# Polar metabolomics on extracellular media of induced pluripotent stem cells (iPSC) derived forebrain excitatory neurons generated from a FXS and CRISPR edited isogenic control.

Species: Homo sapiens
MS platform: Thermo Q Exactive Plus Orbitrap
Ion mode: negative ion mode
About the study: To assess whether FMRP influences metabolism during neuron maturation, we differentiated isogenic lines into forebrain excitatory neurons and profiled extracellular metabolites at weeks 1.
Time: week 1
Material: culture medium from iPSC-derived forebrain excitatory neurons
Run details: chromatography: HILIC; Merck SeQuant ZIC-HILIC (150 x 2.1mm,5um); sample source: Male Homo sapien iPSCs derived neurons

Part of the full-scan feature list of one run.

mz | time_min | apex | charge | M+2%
260.013 | 6.74 | 5.7e4 | - | -
245.992 | 6.74 | 5.6e4 | - | -
291.094 | 6.74 | 5.2e4 | - | -
297.153 | 6.74 | 4.1e4 | - | -
326.188 | 6.74 | 3.7e4 | - | -
116.081 | 6.76 | 1.4e5 | - | -
325.144 | 6.76 | 5.0e4 | - | -
173.957 | 6.76 | 4.5e4 | - | -
402.084 | 6.76 | 3.8e4 | - | -
225.099 | 6.76 | 3.4e4 | - | -
309.092 | 6.76 | 3.3e4 | - | -
285.077 | 6.76 | 3.2e4 | - | -
244.119 | 6.76 | 6.0e4 | - | -
343.045 | 6.76 | 3.5e4 | - | -
154.048 | 6.78 | 7.9e4 | - | -
344.042 | 6.78 | 7.4e4 | - | -
119.043 | 6.78 | 5.2e4 | - | -
124.970 | 6.78 | 4.8e4 | - | -
296.127 | 6.78 | 4.6e4 | - | -
253.121 | 6.78 | 4.4e4 | - | -
132.065 | 6.78 | 3.8e4 | - | -
228.016 | 6.78 | 3.6e4 | - | -
251.101 | 6.79 | 9.7e4 | - | -
114.094 | 6.81 | 2.1e5 | - | -
95.979 | 6.81 | 1.9e5 | - | -
131.043 | 6.81 | 5.3e4 | - | -
184.097 | 6.81 | 4.5e4 | - | -
248.079 | 6.81 | 4.3e4 | - | -
269.249 | 6.81 | 3.8e4 | - | -
130.929 | 6.81 | 3.2e4 | - | -
146.965 | 6.83 | 2.8e5 | - | -
168.033 | 6.83 | 2.5e5 | - | -
114.042 | 6.83 | 2.4e5 | - | -
114.047 | 6.83 | 1.8e5 | - | -
132.029 | 6.83 | 1.4e5 | - | -
114.063 | 6.83 | 1.3e5 | - | -
176.046 | 6.83 | 1.1e5 | - | -
139.006 | 6.83 | 9.1e4 | - | -
153.030 | 6.83 | 8.7e4 | - | -
180.041 | 6.83 | 6.7e4 | - | -
170.081 | 6.83 | 6.3e4 | - | -
339.094 | 6.83 | 6.2e4 | - | -
147.055 | 6.83 | 6.2e4 | - | -
96.044 | 6.83 | 6.1e4 | - | -
236.105 | 6.83 | 5.5e4 | 1 | -
269.099 | 6.83 | 5.4e4 | - | -
77.968 | 6.83 | 5.1e4 | - | -
133.991 | 6.83 | 5.0e4 | - | -
308.126 | 6.83 | 4.8e4 | - | -
285.039 | 6.83 | 4.4e4 | - | -
235.083 | 6.83 | 4.4e4 | - | -
294.135 | 6.83 | 4.2e4 | - | -
236.093 | 6.83 | 3.9e4 | - | -
226.092 | 6.83 | 3.5e4 | - | -
288.022 | 6.83 | 3.4e4 | - | -
270.100 | 6.83 | 3.4e4 | - | -
114.066 | 6.85 | 1.4e5 | - | -
96.976 | 6.85 | 1.3e5 | - | -
238.128 | 6.85 | 1.2e5 | 1 | -
114.062 | 6.85 | 1.1e5 | - | -
103.998 | 6.85 | 7.8e4 | - | -
339.200 | 6.85 | 7.4e4 | - | -
226.109 | 6.85 | 6.7e4 | - | -
188.023 | 6.85 | 6.2e4 | - | -
333.077 | 6.85 | 4.8e4 | - | -
243.088 | 6.85 | 4.5e4 | - | -
325.070 | 6.85 | 3.4e4 | - | -
317.112 | 6.86 | 8.1e4 | - | -
165.091 | 6.88 | 1.0e5 | - | -
203.013 | 6.88 | 8.7e4 | - | -
126.018 | 6.88 | 8.0e4 | - | -
220.101 | 6.88 | 7.8e4 | - | -
128.009 | 6.88 | 6.3e4 | - | -
223.039 | 6.88 | 6.0e4 | - | -
135.049 | 6.88 | 4.7e4 | - | -
221.060 | 6.88 | 4.1e4 | - | -
401.087 | 6.88 | 3.7e4 | - | -
278.104 | 6.88 | 3.3e4 | - | -
235.074 | 6.88 | 3.2e4 | 1 | -
97.039 | 6.90 | 2.8e5 | - | -
117.019 | 6.90 | 2.6e5 | - | -
267.066 | 6.90 | 2.3e5 | - | -
134.071 | 6.90 | 2.2e5 | - | -
152.046 | 6.90 | 2.2e5 | - | -
123.019 | 6.90 | 2.1e5 | - | -
166.061 | 6.90 | 2.1e5 | - | -
76.003 | 6.90 | 2.0e5 | - | -
150.030 | 6.90 | 2.0e5 | - | -
139.050 | 6.90 | 1.8e5 | - | -
119.072 | 6.90 | 1.8e5 | - | -
96.008 | 6.90 | 1.7e5 | - | -
94.029 | 6.90 | 1.6e5 | - | -
191.057 | 6.90 | 1.5e5 | - | -
180.076 | 6.90 | 1.5e5 | - | -
140.045 | 6.90 | 1.4e5 | - | -
98.035 | 6.90 | 1.3e5 | - | -
212.057 | 6.90 | 1.2e5 | - | -
162.030 | 6.90 | 1.2e5 | - | -
177.041 | 6.90 | 1.1e5 | - | -
137.046 | 6.90 | 1.1e5 | - | -
94.040 | 6.90 | 1.1e5 | - | -
140.071 | 6.90 | 1.0e5 | - | -
180.033 | 6.90 | 8.5e4 | - | -
219.098 | 6.90 | 8.1e4 | - | -
141.066 | 6.90 | 7.8e4 | - | -
79.956 | 6.90 | 7.1e4 | - | -
246.099 | 6.90 | 7.0e4 | - | -
211.097 | 6.90 | 7.0e4 | - | -
451.105 | 6.90 | 6.9e4 | 1 | -
239.069 | 6.90 | 6.3e4 | - | -
171.102 | 6.90 | 6.0e4 | - | -
265.148 | 6.90 | 5.9e4 | - | -
203.051 | 6.90 | 5.6e4 | - | -
253.144 | 6.90 | 5.5e4 | - | -
153.066 | 6.90 | 5.1e4 | - | -
231.100 | 6.90 | 4.9e4 | - | -
94.037 | 6.90 | 4.8e4 | - | -
97.162 | 6.90 | 4.6e4 | - | -
233.068 | 6.90 | 4.6e4 | - | -
147.044 | 6.90 | 4.6e4 | - | -
155.045 | 6.90 | 4.5e4 | - | -
221.104 | 6.90 | 4.4e4 | - | -
377.086 | 6.90 | 4.3e4 | - | -
215.056 | 6.90 | 4.0e4 | - | -
252.089 | 6.90 | 3.7e4 | - | -
271.131 | 6.90 | 3.3e4 | - | -
257.079 | 6.90 | 3.3e4 | - | -
508.164 | 6.91 | 5.0e4 | 1 | -
608.162 | 6.91 | 3.5e4 | - | -
405.105 | 6.93 | 2.0e5 | - | -
138.022 | 6.93 | 1.0e5 | - | -
221.154 | 6.93 | 8.8e4 | - | -
163.112 | 6.93 | 5.5e4 | - | -
96.968 | 6.93 | 4.7e4 | - | -
238.025 | 6.93 | 4.2e4 | - | -
391.155 | 6.95 | 2.5e5 | 1 | 11
163.039 | 6.95 | 2.2e5 | - | -
114.063 | 6.95 | 1.2e5 | - | -
586.180 | 6.95 | 9.0e4 | 1 | -
150.055 | 6.95 | 8.1e4 | - | -
399.097 | 6.95 | 6.3e4 | - | -
253.050 | 6.95 | 4.6e4 | - | -
564.184 | 6.95 | 3.4e4 | 1 | -
240.143 | 6.95 | 3.4e4 | - | -
354.032 | 6.95 | 2.4e5 | 1 | 5
594.211 | 6.95 | 5.2e4 | 1 | -
389.143 | 6.97 | 9.6e4 | 1 | -
134.060 | 6.97 | 7.2e4 | - | -
622.212 | 6.97 | 5.5e4 | 1 | -
522.183 | 6.97 | 5.4e4 | - | -
404.104 | 6.97 | 5.1e4 | - | -
427.087 | 6.97 | 4.5e4 | - | -
124.039 | 6.97 | 4.1e4 | - | -
373.070 | 6.97 | 3.7e4 | - | -
357.092 | 6.97 | 3.6e4 | - | -
413.137 | 6.97 | 3.5e4 | - | -
440.148 | 6.98 | 4.0e4 | - | -
242.041 | 7.00 | 1.4e5 | - | -
119.049 | 7.00 | 1.3e5 | - | -
151.061 | 7.00 | 1.2e5 | - | -
114.019 | 7.00 | 1.2e5 | - | -
135.066 | 7.00 | 1.1e5 | - | -
94.003 | 7.00 | 1.1e5 | - | -
147.030 | 7.00 | 9.8e4 | - | -
176.057 | 7.00 | 8.2e4 | - | -
132.019 | 7.00 | 7.9e4 | - | -
201.089 | 7.00 | 7.2e4 | - | -
104.024 | 7.00 | 7.1e4 | - | -
217.072 | 7.00 | 6.6e4 | - | -
79.029 | 7.00 | 6.4e4 | - | -
190.062 | 7.00 | 5.9e4 | - | -
236.024 | 7.00 | 5.8e4 | - | -
164.065 | 7.00 | 5.6e4 | - | -
197.083 | 7.00 | 5.3e4 | - | -
149.082 | 7.00 | 5.2e4 | - | -
219.088 | 7.00 | 5.2e4 | - | -
136.014 | 7.00 | 5.1e4 | - | -
218.068 | 7.00 | 4.9e4 | - | -
231.088 | 7.00 | 4.8e4 | - | -
153.030 | 7.00 | 4.8e4 | - | -
317.100 | 7.00 | 4.7e4 | - | -
242.068 | 7.00 | 4.2e4 | - | -
245.079 | 7.00 | 4.0e4 | - | -
406.108 | 7.00 | 3.7e4 | - | -
427.187 | 7.00 | 3.7e4 | 1 | -
476.180 | 7.00 | 3.7e4 | - | -
455.188 | 7.02 | 2.5e5 | 1 | 3
154.098 | 7.02 | 2.3e5 | - | -
217.096 | 7.02 | 1.6e5 | - | -
172.108 | 7.02 | 1.1e5 | - | -
159.030 | 7.02 | 9.5e4 | - | -
127.050 | 7.02 | 9.5e4 | - | -
76.003 | 7.02 | 8.8e4 | - | -
114.068 | 7.02 | 8.6e4 | - | -
182.046 | 7.02 | 7.9e4 | - | -
148.062 | 7.02 | 7.2e4 | - | -
171.102 | 7.02 | 7.0e4 | - | -
251.105 | 7.02 | 6.5e4 | - | -
194.905 | 7.02 | 6.2e4 | - | -
185.046 | 7.02 | 5.7e4 | - | -
187.073 | 7.02 | 5.4e4 | - | -
147.055 | 7.02 | 5.3e4 | - | -
158.060 | 7.02 | 4.8e4 | - | -
107.049 | 7.02 | 4.8e4 | - | -
221.067 | 7.02 | 3.8e4 | - | -
189.041 | 7.02 | 3.5e4 | - | -
406.903 | 7.02 | 3.3e4 | - | -
110.071 | 7.02 | 3.3e4 | - | -
308.013 | 7.04 | 5.0e4 | - | -
135.038 | 7.04 | 3.7e4 | - | -
558.216 | 7.05 | 5.8e4 | 1 | -
144.045 | 7.07 | 8.1e4 | - | -
228.205 | 7.07 | 4.1e4 | - | -
137.071 | 7.07 | 4.1e4 | - | -
135.044 | 7.09 | 1.7e5 | - | -
165.018 | 7.09 | 7.8e4 | - | -
441.137 | 7.09 | 4.6e4 | 1 | -
130.081 | 7.09 | 4.6e4 | - | -
390.065 | 7.09 | 4.3e4 | - | -
184.097 | 7.09 | 4.3e4 | - | -
136.039 | 7.09 | 3.2e4 | - | -
238.081 | 7.12 | 1.8e5 | - | -
90.932 | 7.12 | 3.4e4 | - | -
260.063 | 7.14 | 4.6e4 | - | -
94.971 | 7.16 | 4.5e4 | - | -
251.101 | 7.16 | 4.4e4 | - | -
130.091 | 7.16 | 4.1e4 | - | -
115.029 | 7.16 | 3.9e4 | - | -
132.039 | 7.19 | 5.2e4 | - | -
116.066 | 7.19 | 4.9e4 | - | -
122.966 | 7.19 | 4.7e4 | - | -
143.035 | 7.19 | 4.5e4 | - | -
141.066 | 7.19 | 4.4e4 | - | -
130.082 | 7.19 | 4.4e4 | - | -
158.054 | 7.19 | 4.2e4 | - | -
118.003 | 7.19 | 4.2e4 | - | -
132.091 | 7.19 | 3.8e4 | - | -
201.089 | 7.19 | 3.5e4 | - | -
190.061 | 7.19 | 3.4e4 | - | -
187.097 | 7.19 | 3.4e4 | - | -
207.088 | 7.19 | 3.2e4 | - | -
172.097 | 7.21 | 2.6e5 | - | -
342.120 | 7.21 | 1.1e5 | - | -
114.018 | 7.21 | 8.2e4 | - | -
291.016 | 7.21 | 7.7e4 | - | -
215.068 | 7.21 | 5.3e4 | - | -
157.086 | 7.21 | 4.9e4 | - | -
115.014 | 7.21 | 4.6e4 | - | -
153.030 | 7.21 | 4.4e4 | - | -
149.054 | 7.21 | 4.2e4 | - | -
96.044 | 7.21 | 4.1e4 | - | -
124.039 | 7.21 | 4.1e4 | - | -
137.023 | 7.21 | 3.2e4 | - | -
240.871 | 7.22 | 3.6e4 | - | -
162.959 | 7.24 | 1.2e5 | - | -
220.007 | 7.24 | 6.2e4 | - | -
222.098 | 7.24 | 5.4e4 | - | -
180.033 | 7.24 | 4.2e4 | - | -
140.965 | 7.24 | 3.6e4 | - | -
220.101 | 7.24 | 3.5e4 | - | -
90.932 | 7.26 | 4.3e4 | - | -
171.077 | 7.26 | 3.5e4 | - | -
129.018 | 7.26 | 3.3e4 | - | -
174.954 | 7.26 | 3.2e4 | - | -
228.932 | 7.28 | 7.5e4 | - | -
185.111 | 7.28 | 7.1e4 | - | -
180.957 | 7.28 | 5.7e4 | - | -
151.039 | 7.28 | 5.5e4 | - | -
168.049 | 7.28 | 5.1e4 | - | -
116.066 | 7.28 | 3.9e4 | - | -
100.984 | 7.31 | 8.4e4 | - | -
173.957 | 7.31 | 5.0e4 | - | -
130.081 | 7.31 | 4.3e4 | - | -
94.037 | 7.31 | 4.2e4 | - | -
79.956 | 7.31 | 4.1e4 | - | -
246.981 | 7.31 | 3.2e4 | - | -
222.915 | 7.31 | 3.7e4 | - | -
164.038 | 7.33 | 1.5e5 | - | -
74.992 | 7.33 | 1.1e5 | - | -
156.942 | 7.33 | 7.8e4 | - | -
206.046 | 7.33 | 5.4e4 | - | -
71.012 | 7.33 | 4.6e4 | - | -
143.070 | 7.33 | 4.3e4 | - | -
79.029 | 7.33 | 4.0e4 | - | -
77.968 | 7.33 | 3.8e4 | - | -
120.995 | 7.33 | 3.7e4 | - | -
112.050 | 7.33 | 3.6e4 | - | -
219.088 | 7.33 | 3.4e4 | - | -
117.054 | 7.33 | 3.3e4 | - | -
78.917 | 7.36 | 2.7e5 | - | -
262.908 | 7.36 | 3.2e4 | - | -
116.074 | 7.38 | 3.5e4 | - | -
167.020 | 7.40 | 2.2e5 | - | -
140.918 | 7.40 | 4.7e4 | - | -
257.819 | 7.41 | 4.8e4 | - | -
142.916 | 7.43 | 4.3e4 | - | -
255.822 | 7.43 | 3.8e4 | - | -
149.035 | 7.43 | 3.7e4 | - | -
119.946 | 7.45 | 5.5e4 | - | -
224.013 | 7.45 | 3.9e4 | - | -
185.154 | 7.45 | 3.3e4 | - | -
174.828 | 7.48 | 5.4e4 | - | -
171.831 | 7.48 | 5.4e4 | - | -
74.961 | 7.48 | 5.0e4 | - | -
260.980 | 7.48 | 4.7e4 | - | -
258.982 | 7.48 | 4.4e4 | - | -
207.789 | 7.50 | 7.8e4 | - | -
252.884 | 7.50 | 6.8e4 | - | -
254.882 | 7.50 | 6.2e4 | - | -
216.036 | 7.50 | 5.3e4 | - | -
211.784 | 7.50 | 4.0e4 | - | -
153.868 | 7.50 | 3.6e4 | - | -
209.787 | 7.52 | 1.1e5 | - | -
201.801 | 7.52 | 1.0e5 | - | -
208.789 | 7.52 | 8.3e4 | - | -
214.880 | 7.52 | 4.4e4 | - | -
258.837 | 7.52 | 4.2e4 | - | -
215.056 | 7.52 | 3.4e4 | - | -
94.037 | 7.52 | 3.3e4 | - | -
152.871 | 7.55 | 2.6e5 | - | -
328.169 | 7.55 | 2.4e5 | 1 | 34
169.834 | 7.55 | 9.4e4 | - | -
212.883 | 7.55 | 9.3e4 | - | -
203.056 | 7.55 | 7.9e4 | - | -
417.180 | 7.55 | 7.2e4 | - | -
126.902 | 7.55 | 7.2e4 | - | -
289.070 | 7.55 | 6.4e4 | - | -
329.153 | 7.55 | 5.5e4 | - | -
206.792 | 7.55 | 4.9e4 | - | -
182.856 | 7.55 | 3.9e4 | - | -
258.921 | 7.57 | 2.8e5 | - | -
295.097 | 7.57 | 2.7e5 | 1 | 3
276.932 | 7.57 | 2.2e5 | - | -
209.934 | 7.57 | 1.8e5 | - | -
157.907 | 7.57 | 1.7e5 | - | -
332.916 | 7.57 | 1.4e5 | - | -
336.899 | 7.57 | 1.2e5 | 1 | -
260.998 | 7.57 | 9.5e4 | - | -
329.923 | 7.57 | 9.5e4 | - | -
211.931 | 7.57 | 7.6e4 | - | -
257.925 | 7.57 | 7.3e4 | - | -
201.088 | 7.57 | 6.1e4 | - | -
239.003 | 7.57 | 4.6e4 | - | -
174.839 | 7.57 | 4.3e4 | - | -
182.824 | 7.57 | 4.1e4 | - | -
168.102 | 7.57 | 3.7e4 | - | -
251.107 | 7.58 | 1.4e5 | 1 | 4
314.086 | 7.58 | 7.4e4 | 1 | -
230.103 | 7.60 | 2.8e5 | 1 | -
138.874 | 7.60 | 2.5e5 | - | -
136.876 | 7.60 | 2.4e5 | - | -
122.071 | 7.60 | 1.3e5 | - | -
112.922 | 7.60 | 8.9e4 | - | -
200.806 | 7.60 | 7.9e4 | - | -
275.936 | 7.60 | 5.4e4 | - | -
127.050 | 7.60 | 5.3e4 | - | -
259.985 | 7.60 | 4.8e4 | - | -
352.047 | 7.60 | 4.3e4 | - | -
103.002 | 7.60 | 3.9e4 | - | -
272.795 | 7.60 | 3.9e4 | - | -
251.945 | 7.60 | 3.7e4 | - | -
258.110 | 7.60 | 3.6e4 | - | -
261.982 | 7.60 | 3.5e4 | - | -
335.902 | 7.60 | 3.4e4 | - | -
311.912 | 7.60 | 9.7e4 | - | -
406.903 | 7.60 | 9.6e4 | 1 | 12
331.919 | 7.60 | 7.8e4 | - | -
234.930 | 7.60 | 4.9e4 | - | -
169.097 | 7.62 | 2.7e5 | - | -
155.910 | 7.62 | 2.5e5 | - | -
175.024 | 7.62 | 1.4e5 | - | -
188.092 | 7.62 | 1.4e5 | - | -
274.094 | 7.62 | 1.4e5 | 1 | -
140.871 | 7.62 | 1.0e5 | - | -
248.114 | 7.62 | 8.1e4 | - | -
178.858 | 7.62 | 7.5e4 | - | -
128.899 | 7.62 | 5.9e4 | - | -
143.035 | 7.62 | 5.1e4 | - | -
179.859 | 7.62 | 4.8e4 | - | -
98.035 | 7.62 | 4.5e4 | - | -
259.921 | 7.62 | 4.4e4 | - | -
286.047 | 7.62 | 4.3e4 | - | -
328.081 | 7.62 | 4.1e4 | - | -
254.939 | 7.62 | 3.4e4 | - | -
295.050 | 7.63 | 3.7e4 | - | -
396.078 | 7.63 | 3.4e4 | - | -
246.057 | 7.65 | 2.7e5 | 1 | 40
96.921 | 7.65 | 2.2e5 | - | -
310.902 | 7.65 | 1.8e5 | - | -
287.912 | 7.65 | 1.3e5 | - | -
110.925 | 7.65 | 1.1e5 | - | -
350.050 | 7.65 | 9.2e4 | 1 | -
135.944 | 7.65 | 8.6e4 | - | -
379.083 | 7.65 | 8.0e4 | - | -
268.902 | 7.65 | 7.9e4 | - | -
198.808 | 7.65 | 6.7e4 | - | -
346.879 | 7.65 | 4.9e4 | - | -
199.953 | 7.65 | 4.3e4 | - | -
340.104 | 7.65 | 4.3e4 | - | -
220.101 | 7.65 | 3.7e4 | - | -
